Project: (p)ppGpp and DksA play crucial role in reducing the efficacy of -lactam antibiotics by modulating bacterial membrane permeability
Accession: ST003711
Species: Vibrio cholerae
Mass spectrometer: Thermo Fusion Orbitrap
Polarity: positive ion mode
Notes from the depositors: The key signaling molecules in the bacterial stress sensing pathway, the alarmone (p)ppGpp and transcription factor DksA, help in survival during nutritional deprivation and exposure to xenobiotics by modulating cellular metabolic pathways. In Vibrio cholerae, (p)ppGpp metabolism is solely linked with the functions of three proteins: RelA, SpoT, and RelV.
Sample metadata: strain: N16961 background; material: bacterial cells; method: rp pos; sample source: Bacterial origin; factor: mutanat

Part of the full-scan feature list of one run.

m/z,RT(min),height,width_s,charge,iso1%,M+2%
131.070,1.08,5.1e3,14,-,-,-
181.071,1.08,4.8e3,11,-,-,-
131.107,1.08,4.3e3,12,-,-,-
118.050,1.08,4.2e3,23,-,-,-
86.105,1.08,4.1e3,12,-,-,-
484.117,1.11,2.5e4,7,-,-,-
242.562,1.11,2.4e4,7,-,-,-
169.011,1.11,9.9e3,14,-,-,-
266.087,1.11,9.1e3,12,-,-,-
532.039,1.11,8.5e3,11,-,-,-
249.019,1.11,8.2e3,12,-,-,-
267.059,1.11,7.7e3,11,-,-,-
223.160,1.11,7.2e3,62,-,-,-
230.981,1.11,6.7e3,11,-,-,-
164.985,1.11,6.2e3,43,-,-,-
308.064,1.11,6.1e3,18,-,-,-
299.126,1.11,3.8e3,11,-,-,-
201.112,1.11,3.3e3,12,-,-,-
148.976,1.14,2.9e4,35,-,-,-
175.108,1.14,1.5e4,7,-,-,-
130.086,1.14,1.3e4,19,-,-,-
130.965,1.14,1.1e4,25,-,-,-
244.093,1.14,1.0e4,18,-,-,-
147.014,1.14,5.6e3,25,-,-,-
449.122,1.14,5.5e3,37,-,-,-
217.130,1.17,3.0e4,14,-,-,-
153.054,1.17,1.8e4,7,-,-,-
259.092,1.17,1.3e4,14,-,-,-
141.091,1.17,1.2e4,7,-,-,-
521.102,1.17,9.2e3,7,-,-,-
146.092,1.17,6.4e3,7,-,-,-
169.086,1.17,4.9e3,21,-,-,-
175.148,1.17,4.3e3,39,-,-,-
192.159,1.20,2.1e4,12,-,-,-
717.116,1.20,1.5e4,14,-,-,-
441.111,1.20,1.5e4,16,-,-,-
125.039,1.20,1.4e4,34,-,-,-
727.124,1.20,1.1e4,7,-,-,-
696.118,1.20,1.0e4,11,-,-,-
418.034,1.20,1.0e4,12,-,-,-
733.111,1.20,9.3e3,11,-,-,-
365.062,1.20,9.1e3,25,-,-,-
446.987,1.20,7.3e3,14,-,-,-
386.026,1.20,7.1e3,16,-,-,-
245.077,1.20,6.4e3,9,-,-,-
375.102,1.20,6.0e3,156,-,-,-
211.069,1.20,5.7e3,7,-,-,-
152.017,1.20,3.4e3,23,-,-,-
217.082,1.23,3.0e4,12,-,-,-
240.108,1.23,1.5e4,9,-,-,-
205.071,1.23,1.2e4,9,-,-,-
267.132,1.23,1.1e4,9,-,-,-
187.060,1.23,9.3e3,7,-,-,-
350.058,1.23,8.2e3,19,-,-,-
221.059,1.23,7.5e3,9,-,-,-
137.046,1.23,7.2e3,21,-,-,-
468.020,1.23,5.4e3,16,-,-,-
432.023,1.23,5.3e3,16,-,-,-
261.037,1.25,1.9e4,9,-,-,-
198.037,1.25,1.6e4,14,-,-,-
306.300,1.25,1.4e4,60,-,-,-
176.055,1.25,1.3e4,11,-,-,-
271.090,1.25,9.1e3,14,-,-,-
159.969,1.25,8.7e3,35,-,-,-
193.029,1.25,6.9e3,11,-,-,-
332.280,1.25,6.6e3,41,-,-,-
179.107,1.25,5.5e3,44,-,-,-
313.214,1.25,4.5e3,58,-,-,-
412.042,1.25,4.3e3,18,-,-,-
218.220,1.25,4.3e3,9,-,-,-
120.020,1.25,3.6e3,21,-,-,-
320.316,1.28,2.5e4,58,1,22,-
125.986,1.28,1.3e4,16,-,-,-
172.977,1.28,1.1e4,27,-,-,-
70.065,1.28,6.4e3,14,-,-,-
146.081,1.28,5.8e3,43,-,-,-
285.242,1.28,4.7e3,62,-,-,-
330.073,1.31,2.8e4,11,-,-,-
143.997,1.31,7.1e3,30,-,-,-
376.260,1.31,7.0e3,110,-,-,-
236.077,1.31,6.3e3,11,-,-,-
278.233,1.31,5.8e3,14,-,-,-
430.089,1.31,5.2e3,37,-,-,-
248.968,1.31,3.4e3,12,-,-,-
150.055,1.34,9.0e3,11,-,-,-
371.036,1.34,8.8e3,23,-,-,-
253.253,1.34,5.4e3,21,-,-,-
225.185,1.34,4.5e3,11,-,-,-
145.134,1.34,3.6e3,7,-,-,-
133.032,1.37,2.9e4,11,-,-,-
168.066,1.37,1.9e4,11,-,-,-
207.080,1.37,1.7e4,9,-,-,-
680.110,1.37,1.3e4,18,-,-,-
104.053,1.37,1.0e4,7,-,-,-
398.290,1.37,6.4e3,7,-,-,-
131.034,1.40,2.3e4,11,-,-,-
251.070,1.40,1.7e4,11,-,-,-
167.107,1.40,1.3e4,101,-,-,-
232.997,1.43,1.2e4,7,-,-,-
408.029,1.43,5.7e3,11,-,-,-
100.112,1.43,4.3e3,18,-,-,-
93.013,1.46,5.9e3,37,-,-,-
148.976,1.49,3.1e4,9,-,-,-
124.052,1.49,1.6e4,11,-,-,-
195.123,1.49,7.9e3,57,-,-,-
280.097,1.49,3.9e3,21,-,-,-
178.964,1.49,3.6e3,12,-,-,-
130.965,1.52,1.5e4,28,-,-,-
193.122,1.52,5.3e3,23,-,-,-
90.063,1.52,4.5e3,18,-,-,-
578.074,1.52,3.5e3,9,-,-,-
320.288,1.52,3.2e3,19,-,-,-
205.118,1.55,2.0e4,14,-,-,-
267.132,1.55,1.1e4,12,-,-,-
84.081,1.55,5.3e3,50,-,-,-
159.065,1.55,4.1e3,11,-,-,-
173.080,1.55,3.4e3,27,-,-,-
275.135,1.58,2.7e4,18,-,-,-
147.029,1.58,2.3e4,14,-,-,-
277.180,1.58,2.1e4,383,-,-,-
111.023,1.58,2.0e4,186,-,-,-
143.143,1.58,1.9e4,184,-,-,-
230.990,1.58,1.5e4,9,-,-,-
409.019,1.58,1.4e4,11,-,-,-
139.003,1.58,1.3e4,14,-,-,-
261.037,1.58,1.2e4,9,-,-,-
437.090,1.58,1.0e4,7,-,-,-
365.049,1.58,9.6e3,27,-,-,-
261.009,1.58,7.5e3,11,-,-,-
187.060,1.58,5.8e3,9,-,-,-
111.008,1.58,4.6e3,7,-,-,-
203.107,1.58,4.2e3,60,-,-,-
231.196,1.58,4.0e3,18,-,-,-
444.990,1.58,3.9e3,9,-,-,-
407.043,1.61,3.1e4,9,-,-,-
175.024,1.61,2.8e4,12,-,-,-
276.987,1.61,2.6e4,14,-,-,-
236.998,1.61,1.9e4,14,-,-,-
193.034,1.61,1.7e4,12,-,-,-
262.998,1.61,1.4e4,12,-,-,-
291.951,1.61,1.4e4,12,-,-,-
157.013,1.61,1.4e4,12,-,-,-
223.206,1.61,1.3e4,521,-,-,-
205.071,1.61,1.3e4,12,-,-,-
247.129,1.61,1.1e4,11,-,-,-
240.108,1.61,9.2e3,9,-,-,-
438.981,1.61,8.1e3,9,-,-,-
225.221,1.61,8.1e3,514,-,-,-
248.992,1.61,6.9e3,9,-,-,-
407.031,1.61,6.6e3,9,-,-,-
166.094,1.61,6.0e3,152,-,-,-
281.008,1.61,5.5e3,9,-,-,-
312.980,1.61,5.1e3,7,-,-,-
241.180,1.61,4.7e3,76,-,-,-
239.149,1.61,3.7e3,16,-,-,-
429.025,1.64,1.4e4,11,-,-,-
344.091,1.64,7.7e3,19,-,-,-
423.008,1.64,7.7e3,9,-,-,-
330.991,1.64,7.5e3,11,-,-,-
292.959,1.64,7.1e3,12,-,-,-
464.131,1.64,5.6e3,34,-,-,-
152.017,1.64,3.7e3,41,-,-,-
118.094,1.64,3.4e3,19,-,-,-
81.045,1.64,3.2e3,12,-,-,-
143.034,1.64,3.2e3,18,-,-,-
175.002,1.67,2.5e4,11,-,-,-
351.055,1.67,1.8e4,7,-,-,-
234.097,1.67,1.3e4,23,-,-,-
141.091,1.67,1.3e4,28,-,-,-
224.078,1.67,8.9e3,16,-,-,-
100.084,1.67,6.9e3,57,-,-,-
100.076,1.67,4.4e3,39,-,-,-
256.160,1.67,4.1e3,32,-,-,-
138.043,1.70,1.4e4,9,-,-,-
433.279,1.70,9.1e3,9,-,-,-
281.248,1.70,7.1e3,177,-,-,-
139.139,1.70,5.1e3,27,-,-,-
419.263,1.70,5.0e3,7,-,-,-
182.104,1.70,4.6e3,9,-,-,-
187.169,1.70,4.1e3,46,-,-,-
122.068,1.73,8.9e3,140,-,-,-
246.117,1.73,8.9e3,16,-,-,-
229.155,1.73,7.9e3,14,-,-,-
153.055,1.73,3.3e3,14,-,-,-
236.173,1.73,2.8e3,21,-,-,-
130.965,1.76,1.6e4,19,-,-,-
163.062,1.76,1.2e4,16,-,-,-
129.053,1.76,9.3e3,12,-,-,-
110.105,1.76,7.6e3,136,-,-,-
107.951,1.76,3.8e3,25,-,-,-
267.268,1.76,3.0e3,11,-,-,-
180.088,1.79,2.1e4,14,-,-,-
171.174,1.79,1.0e4,80,-,-,-
90.948,1.79,9.9e3,126,-,-,-
203.179,1.79,7.8e3,119,-,-,-
392.288,1.79,4.8e3,43,-,-,-
251.201,1.79,4.1e3,44,-,-,-
121.017,1.79,4.1e3,27,-,-,-
152.032,1.82,2.2e4,11,-,-,-
193.121,1.82,6.0e3,43,-,-,-
